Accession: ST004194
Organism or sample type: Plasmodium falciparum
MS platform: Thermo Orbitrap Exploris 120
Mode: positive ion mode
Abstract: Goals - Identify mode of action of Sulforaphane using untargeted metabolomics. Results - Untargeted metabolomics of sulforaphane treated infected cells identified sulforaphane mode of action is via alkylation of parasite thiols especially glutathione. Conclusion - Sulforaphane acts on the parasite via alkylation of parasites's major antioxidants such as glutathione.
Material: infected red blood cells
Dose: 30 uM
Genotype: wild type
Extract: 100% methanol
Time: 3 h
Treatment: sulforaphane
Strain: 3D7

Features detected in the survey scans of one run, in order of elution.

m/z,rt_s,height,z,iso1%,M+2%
489.267,605,1.2e6,1,26,-
277.199,605,3.0e5,-,-,-
144.102,606,7.5e5,-,-,-
464.334,606,2.8e5,-,-,-
361.208,607,2.1e5,-,-,-
175.108,607,1.7e6,1,10,-
250.051,607,1.3e6,-,-,-
797.251,607,8.5e5,1,51,-
395.215,607,7.1e5,-,-,-
340.249,607,5.8e5,-,-,-
136.076,607,5.8e5,-,-,-
330.073,607,4.1e5,-,-,-
666.133,607,3.0e5,-,-,-
290.135,607,2.2e5,-,-,-
165.055,608,1.5e6,1,12,-
617.220,608,5.9e5,-,-,-
260.149,608,4.6e5,-,-,-
243.170,608,3.0e5,-,-,-
80.037,608,2.5e5,-,-,-
783.573,608,2.1e5,-,-,-
406.132,609,1.3e6,1,13,-
270.120,609,3.2e5,-,-,-
188.035,609,2.5e5,-,-,-
684.582,610,2.7e5,-,-,-
470.261,610,2.2e5,-,-,-
497.337,611,4.5e5,1,42,-
781.223,611,4.1e5,-,-,-
343.307,611,2.7e5,-,-,-
422.106,611,2.5e5,-,-,-
314.085,611,2.4e5,-,-,-
276.196,613,1.5e6,-,-,-
413.289,613,8.9e5,-,-,-
453.364,613,8.7e5,1,27,-
377.141,613,7.2e5,-,-,-
457.269,613,6.3e5,1,34,-
384.150,613,6.1e5,-,-,-
274.092,613,5.2e5,-,-,-
679.550,613,5.0e5,-,-,-
684.482,613,4.7e5,-,-,-
389.255,613,4.4e5,-,-,-
227.183,613,3.7e5,-,-,-
684.281,613,3.2e5,-,-,-
633.180,613,3.0e5,-,-,-
565.225,613,2.7e5,-,-,-
429.208,613,2.7e5,-,-,-
680.013,613,2.7e5,-,-,-
102.055,613,2.0e5,-,-,-
453.323,614,9.6e5,-,-,-
212.088,614,8.9e5,-,-,-
430.722,614,6.1e5,2,47,-
453.371,614,5.4e5,-,-,-
393.169,614,4.9e5,-,-,-
315.159,614,4.4e5,-,-,-
161.092,614,3.1e5,-,-,-
229.182,614,2.7e5,-,-,-
484.386,614,2.7e5,-,-,-
632.288,614,2.4e5,-,-,-
99.055,614,2.3e5,-,-,-
227.186,614,2.2e5,-,-,-
360.224,615,6.8e5,-,-,-
195.123,615,3.3e5,-,-,-
301.179,615,2.9e5,-,-,-
536.266,615,2.6e5,2,58,-
382.201,616,2.5e5,-,-,-
231.117,617,1.1e6,1,15,-
637.136,617,6.8e5,-,-,-
855.726,617,4.1e5,-,-,-
119.126,617,4.1e5,-,-,-
561.154,617,2.8e5,-,-,-
370.053,617,2.5e5,-,-,-
74.096,618,1.6e6,-,-,-
349.074,618,1.2e6,-,-,-
787.669,618,8.8e5,-,-,-
725.573,618,7.8e5,-,-,-
400.244,618,5.6e5,-,-,-
760.423,618,5.4e5,-,-,-
780.651,618,5.2e5,2,50,-
760.646,618,4.1e5,-,-,-
343.296,618,3.6e5,-,-,-
247.129,618,3.5e5,-,-,-
453.316,618,3.4e5,-,-,-
162.076,618,2.9e5,-,-,-
313.114,618,2.9e5,-,-,-
687.102,618,2.7e5,-,-,-
113.071,618,2.7e5,-,-,-
432.281,618,2.2e5,-,-,-
228.196,618,2.2e5,-,-,-
491.300,618,2.2e5,-,-,-
73.903,618,6.8e5,-,-,-
106.086,618,6.0e5,-,-,-
1011.180,618,5.9e5,1,39,-
215.094,618,5.4e5,-,-,-
393.311,618,4.5e5,-,-,-
143.045,618,4.2e5,-,-,-
811.669,618,3.3e5,-,-,-
785.589,618,2.6e5,-,-,-
598.418,618,2.5e5,-,-,-
257.153,619,4.9e5,-,-,-
426.048,619,4.0e5,-,-,-
686.347,619,3.0e5,-,-,-
